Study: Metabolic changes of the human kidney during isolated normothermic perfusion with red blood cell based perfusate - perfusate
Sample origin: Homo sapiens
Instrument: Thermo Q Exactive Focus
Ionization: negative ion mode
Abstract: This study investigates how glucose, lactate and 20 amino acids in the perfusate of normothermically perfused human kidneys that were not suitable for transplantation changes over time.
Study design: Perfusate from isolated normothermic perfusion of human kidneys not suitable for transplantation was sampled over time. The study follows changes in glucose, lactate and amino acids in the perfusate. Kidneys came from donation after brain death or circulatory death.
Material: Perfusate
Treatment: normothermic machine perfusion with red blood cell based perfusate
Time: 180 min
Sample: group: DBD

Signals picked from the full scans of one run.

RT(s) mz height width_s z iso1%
626 187.965 7.2e4 13 - -
626 377.134 4.1e4 10 - -
626 259.091 2.5e5 10 - -
626 177.077 4.5e4 19 - -
626 190.975 4.2e4 12 - -
626 127.076 3.4e4 30 - -
626 460.167 3.0e4 7 - -
627 304.052 2.3e5 15 - -
627 132.923 8.1e4 15 - -
627 187.038 4.7e4 13 - -
627 85.029 1.2e5 24 - -
627 217.108 3.6e4 28 - -
628 157.050 1.7e5 55 - -
628 615.174 4.1e4 45 - -
628 200.054 1.5e5 14 - -
628 217.976 5.8e4 15 - -
628 286.042 5.7e4 14 - -
628 172.061 3.8e4 63 - -
628 308.098 3.7e4 16 - -
628 119.054 2.1e5 14 1 15
628 149.045 7.6e4 45 - -
628 181.014 3.1e4 11 - -
628 204.032 3.1e4 13 - -
629 130.022 6.6e4 22 - -
629 199.055 4.4e4 16 - -
629 249.986 3.1e4 46 - -
629 172.098 3.0e4 72 - -
630 405.136 8.1e4 13 - -
630 194.038 7.8e4 21 - -
630 173.093 4.3e4 35 - -
630 155.976 2.9e4 12 - -
630 214.039 8.4e4 16 - -
630 196.045 5.8e4 21 - -
630 122.033 4.9e4 4 - -
631 96.986 4.7e4 6 - -
631 195.042 4.4e4 20 - -
631 151.026 2.6e5 137 - -
631 201.040 3.0e4 28 - -
632 292.016 1.1e5 16 - -
632 271.102 1.2e5 9 - -
634 122.033 5.3e4 4 - -
635 96.986 3.9e4 5 - -
636 215.039 1.5e5 10 - -
636 152.044 1.2e5 11 - -
636 283.113 1.1e5 8 - -
636 122.032 4.6e4 3 - -
636 119.000 4.5e4 8 - -
636 417.148 1.8e5 10 1 18
636 212.065 9.9e4 11 - -
636 142.979 5.3e4 40 - -
636 439.129 4.2e4 11 - -
636 267.072 2.9e4 11 - -
637 182.068 3.7e4 49 - -
637 143.035 7.4e4 25 - -
637 289.995 4.9e4 7 - -
637 119.070 4.5e4 13 - -
638 91.031 8.7e4 6 - -
640 152.986 3.9e4 16 - -
640 143.915 3.6e4 48 - -
640 153.032 3.2e4 15 - -
640 96.986 4.0e4 27 - -
641 122.033 4.7e4 6 - -
641 257.086 3.4e4 8 - -
642 555.153 6.6e4 52 - -
643 216.023 6.5e4 8 - -
643 353.148 3.7e4 19 - -
643 230.039 1.4e5 8 1 12
643 106.042 1.9e5 3 - -
643 237.949 3.6e4 20 - -
644 189.013 7.3e4 10 - -
644 119.001 3.5e4 6 - -
644 149.027 1.1e5 5 - -
644 145.051 4.7e4 5 - -
645 144.030 4.7e4 11 - -
645 203.056 1.2e5 14 - -
645 122.032 4.5e4 2 - -
645 201.077 3.8e4 22 - -
645 258.070 3.3e4 7 - -
645 290.036 9.6e4 9 - -
645 231.059 5.1e4 7 - -
645 328.016 3.9e4 21 - -
645 313.112 3.5e4 7 - -
645 215.092 3.1e4 32 - -
645 305.011 2.9e4 8 - -
646 331.063 8.1e4 8 - -
646 278.000 6.9e4 8 - -
646 416.144 6.2e4 16 - -
646 233.103 4.3e4 17 - -
646 219.087 4.1e4 11 - -
646 317.047 4.0e4 8 - -
646 203.092 3.9e4 12 - -
646 200.023 3.9e4 10 - -
646 103.031 3.7e4 10 - -
646 436.059 2.9e4 24 - -
646 272.086 7.9e4 6 1 28
646 319.026 6.8e4 7 - -
646 250.104 4.8e4 9 - -
646 299.097 3.6e4 7 - -
646 272.026 3.0e4 9 - -
647 102.028 5.2e4 9 - -
647 146.059 5.1e4 10 - -
647 119.070 3.6e4 4 - -
647 148.024 2.5e5 10 - -
647 74.025 2.2e5 12 1 8
647 189.076 7.8e4 12 - -
647 72.009 3.9e4 12 - -
647 291.131 3.1e4 6 - -
648 101.024 2.1e5 58 - -
648 235.953 1.3e5 44 - -
648 149.027 1.1e5 6 - -
648 432.147 1.0e5 11 - -
648 173.045 8.1e4 28 - -
648 229.071 2.9e4 14 - -
648 208.057 7.7e4 6 - -
648 202.072 6.4e4 5 - -
648 227.065 6.3e4 12 - -
648 203.960 5.9e4 7 - -
648 132.923 5.6e4 7 - -
648 263.113 5.3e4 14 - -
648 203.067 4.9e4 7 - -
648 150.031 4.7e4 10 - -
648 413.170 4.3e4 20 - -
648 112.040 3.2e4 20 - -
648 233.066 3.1e4 11 - -
648 149.075 9.8e4 12 - -
648 159.030 6.2e4 15 - -
648 187.024 5.3e4 15 - -
648 200.997 4.3e4 7 - -
649 148.072 2.3e5 11 - -
649 232.046 1.5e5 15 - -
649 244.987 6.1e4 7 - -
649 284.919 5.4e4 7 - -
649 152.033 5.4e4 6 - -
649 122.033 4.4e4 4 - -
649 217.071 3.8e4 19 - -
649 234.044 3.4e4 6 - -
649 241.059 3.4e4 5 - -
649 204.051 3.0e4 24 - -
649 525.154 3.0e4 5 - -
649 139.016 2.8e5 9 - -
649 127.051 2.7e5 12 1 11
649 160.025 1.2e5 10 - -
649 267.011 1.1e5 6 - -
649 113.035 1.0e5 15 - -
649 191.056 8.1e4 38 - -
649 218.067 6.5e4 5 1 26
649 167.043 6.1e4 12 - -
649 292.115 6.0e4 5 - -
649 172.968 5.8e4 5 - -
649 281.027 4.9e4 6 - -
649 159.970 4.2e4 7 - -
649 231.087 3.2e4 32 - -
649 165.040 2.3e5 16 - -
649 174.040 1.6e5 8 - -
649 238.941 1.3e5 6 - -
649 138.970 1.2e5 5 - -
649 189.040 9.8e4 11 - -
649 186.038 9.8e4 12 - -
649 175.016 6.9e4 11 - -
649 392.124 5.8e4 13 - -
649 190.018 4.8e4 8 - -
649 157.986 3.5e4 4 - -
649 195.915 3.3e4 8 - -
649 158.993 3.3e4 26 - -
649 272.883 3.2e4 9 - -
649 433.150 3.1e4 11 - -
650 161.009 8.6e4 9 - -
650 202.012 6.8e4 4 - -
650 168.980 6.6e4 87 - -
650 119.069 4.8e4 5 - -
650 140.986 4.6e4 4 - -
650 150.078 4.0e4 12 - -
650 144.027 3.9e4 12 - -
650 202.945 3.7e4 5 - -
650 196.902 3.7e4 34 - -
650 205.035 2.2e5 8 - -
650 175.024 1.3e5 11 - -
650 299.024 4.5e4 5 - -
650 389.038 3.4e4 4 - -
650 391.120 1.6e5 13 - -
650 315.041 1.2e5 11 - -
650 551.090 1.1e5 6 - -
650 272.892 4.5e4 5 - -
650 201.071 3.7e4 7 - -
651 176.019 4.5e4 12 - -
651 470.132 4.3e4 4 - -
651 420.099 3.9e4 4 - -
651 550.094 3.7e4 5 - -
651 107.045 2.7e5 14 - -
651 182.997 1.3e5 17 - -
652 207.014 1.2e5 7 - -
652 460.080 7.6e4 6 - -
652 158.009 4.9e4 12 - -
652 257.016 3.8e4 5 - -
652 190.035 3.4e4 10 - -
652 552.093 3.3e4 8 - -
653 112.937 1.9e5 12 - -
653 130.022 1.9e5 12 - -
653 531.011 6.7e4 17 - -
653 533.009 6.7e4 13 - -
653 223.046 4.8e4 5 - -
653 418.131 4.8e4 13 - -
653 481.083 3.8e4 7 - -
653 453.101 1.3e5 7 1 22
653 561.147 1.3e5 8 1 29
653 385.095 9.2e4 13 - -
653 553.161 3.3e4 4 - -
653 497.128 5.6e4 6 1 23
653 119.070 4.1e4 4 - -
653 560.151 3.3e4 8 - -
654 644.188 2.0e5 15 - -
654 148.072 1.6e5 4 - -
654 114.019 6.4e4 20 - -
654 401.129 4.6e4 18 - -
654 487.062 3.3e4 9 - -
654 722.201 1.4e5 10 - -
654 122.032 3.3e4 2 - -
655 146.082 8.9e4 10 - -
655 533.066 3.8e4 12 - -
655 125.900 3.4e4 5 - -
655 75.009 3.3e4 12 - -
655 724.201 1.7e5 9 1 33
655 355.995 1.4e5 9 - -
655 173.998 3.8e4 3 - -
656 439.106 1.6e5 15 1 19
656 143.071 7.0e4 127 - -
656 645.190 6.5e4 13 - -
656 119.069 5.1e4 21 - -
656 187.061 4.4e4 25 - -
657 706.110 2.2e5 9 - -
657 140.986 4.3e4 1 - -
657 221.122 3.7e4 10 - -
657 369.982 1.7e5 10 - -
657 635.085 1.3e5 10 - -
657 697.007 9.5e4 8 1 44
657 122.032 3.2e4 2 - -
658 159.077 2.0e5 19 - -
658 379.085 7.7e4 16 - -
658 404.106 4.0e4 12 - -
658 708.112 3.1e4 8 - -
658 452.044 3.0e4 5 - -
658 471.048 1.2e5 9 - -
658 696.009 9.3e4 8 - -
658 317.039 6.5e4 9 - -
658 140.986 4.4e4 3 - -
658 175.994 3.6e4 13 - -
659 118.999 4.8e4 4 - -
659 130.998 3.1e4 11 - -
659 405.102 1.5e5 11 - -
659 705.111 1.3e5 9 - -
659 634.087 8.0e4 11 - -
660 150.059 2.5e5 4 - -
660 636.084 6.2e4 11 - -
660 479.016 3.4e4 7 - -
660 188.056 1.2e5 13 - -
660 707.110 8.2e4 10 - -
660 174.994 7.8e4 11 - -
660 138.074 4.0e4 8 - -
661 133.014 2.7e5 10 - -
661 218.067 6.7e4 10 - -
661 239.094 5.1e4 6 - -
661 130.042 5.1e4 7 - -
661 505.100 3.8e4 6 1 50
661 125.900 3.1e4 4 - -
661 155.081 3.0e4 10 - -
661 156.087 1.7e5 8 - -
661 91.031 9.2e4 27 - -
661 196.885 8.0e4 5 - -
661 112.098 6.7e4 8 - -
661 129.038 4.6e4 13 - -
661 179.073 4.2e4 8 - -
661 316.540 3.9e4 11 - -
661 151.040 3.7e4 53 - -
661 122.033 3.0e4 5 - -
661 115.040 2.0e5 36 - -
661 368.984 1.1e5 10 - -
661 151.063 1.1e5 8 - -
661 139.080 8.9e4 13 - -
661 444.176 8.5e4 7 - -
661 293.018 6.3e4 6 - -
661 159.095 6.2e4 8 - -
661 370.979 4.4e4 10 - -
662 194.927 2.7e5 5 - -
662 353.996 1.4e5 14 - -
662 174.497 7.2e4 9 - -
662 272.826 7.1e4 7 - -
662 252.914 6.8e4 6 - -
662 140.986 4.5e4 2 - -
662 433.131 4.3e4 6 1 42
662 458.069 3.5e4 3 - -
662 695.010 3.4e4 8 - -
662 316.034 3.3e4 6 - -
662 155.078 1.5e5 9 - -
662 202.035 1.1e5 9 - -
662 148.991 1.0e5 11 - -
662 344.005 9.1e4 10 - -
662 274.824 7.8e4 9 - -
662 270.868 5.8e4 5 - -
662 272.866 5.7e4 5 - -
662 119.070 4.5e4 5 - -
663 132.030 1.1e5 26 - -
663 282.961 7.0e4 7 - -
663 202.072 5.1e4 10 - -
664 173.499 1.3e5 10 - -
664 305.098 3.5e4 7 - -
664 125.900 3.0e4 9 - -
664 393.661 6.5e4 9 - -
664 445.968 6.4e4 7 - -
664 446.965 4.5e4 6 - -
665 444.970 1.0e5 6 - -
665 678.037 4.7e4 7 1 57
665 140.986 4.2e4 3 - -
665 387.081 5.6e4 7 - -
666 98.956 2.0e5 11 - -
666 98.964 4.8e4 11 - -
666 178.963 4.5e4 8 - -
666 391.056 8.6e4 9 - -
666 677.038 6.4e4 6 - -
666 329.192 3.5e4 3 - -
666 75.008 2.9e4 2 - -
666 119.001 5.0e4 5 - -
666 97.959 4.0e4 10 - -
667 88.040 1.5e5 1 - -
667 392.010 1.5e5 14 1 19
667 411.019 1.1e5 5 1 30
667 335.035 5.6e4 5 - -
667 671.161 4.5e4 6 - -
667 338.016 3.8e4 6 - -
667 150.059 1.3e5 2 - -
667 465.995 6.4e4 14 - -
667 288.083 4.5e4 13 - -
667 113.024 3.2e4 149 - -
667 114.934 3.2e4 30 - -
667 157.021 2.0e5 8 - -
667 159.066 9.7e4 15 - -
667 91.031 9.3e4 14 - -
667 261.073 3.0e4 14 - -
668 321.040 9.8e4 7 1 21
668 216.070 7.6e4 9 - -
668 157.025 4.7e4 7 - -
668 203.103 4.3e4 13 - -
668 122.033 4.2e4 8 - -
668 118.942 4.2e4 9 - -
668 366.985 3.7e4 12 - -
668 448.979 3.5e4 6 - -
668 272.924 3.0e4 11 - -
668 201.025 1.3e5 9 - -
668 316.052 8.0e4 6 - -
668 308.054 6.9e4 10 - -
668 487.128 6.3e4 6 - -
668 358.143 5.5e4 9 - -
668 476.083 3.2e4 7 - -
668 687.139 2.0e5 11 1 26
668 88.040 1.6e5 3 - -
668 643.088 8.6e4 6 1 39
668 721.065 7.3e4 8 1 27
668 352.015 5.4e4 12 - -
668 600.138 4.9e4 6 - -
668 187.072 4.5e4 16 - -
668 96.986 3.6e4 3 - -
668 369.060 3.2e4 10 - -
669 659.066 2.3e5 10 - -
669 646.256 6.0e4 10 - -
669 649.192 4.6e4 8 - -
669 168.006 3.4e4 10 - -
669 486.060 3.2e4 5 - -
669 157.523 2.9e4 7 - -
669 307.554 2.3e5 11 - -
669 161.045 2.2e5 14 - -
669 247.093 1.5e5 14 - -
669 617.117 9.7e4 12 - -
669 343.066 8.3e4 10 2 34
669 583.173 5.7e4 9 - -
669 140.986 5.2e4 4 - -
669 299.565 4.1e4 4 - -
669 321.542 3.9e4 7 - -
669 77.298 3.2e4 11 - -
669 377.024 2.9e4 9 - -
670 165.009 1.2e5 12 - -
670 273.073 1.0e5 14 - -
670 472.573 7.0e4 9 - -
670 159.114 4.9e4 14 - -
670 169.976 4.7e4 11 - -
670 249.098 3.3e4 12 - -
670 114.019 3.5e4 19 - -
671 311.018 5.1e4 7 - -
671 290.954 5.1e4 3 - -
671 98.967 4.8e4 42 - -
671 328.875 4.0e4 5 - -
671 393.043 3.3e4 11 - -
671 340.020 3.1e4 9 - -
671 164.510 9.5e4 11 - -
672 332.027 4.8e4 12 - -
672 212.005 3.8e4 11 - -
672 75.008 2.9e4 1 - -
673 205.071 7.3e4 40 - -
673 290.951 6.6e4 7 - -
673 467.992 6.0e4 14 - -
673 660.069 5.8e4 9 - -
673 328.871 5.6e4 6 - -
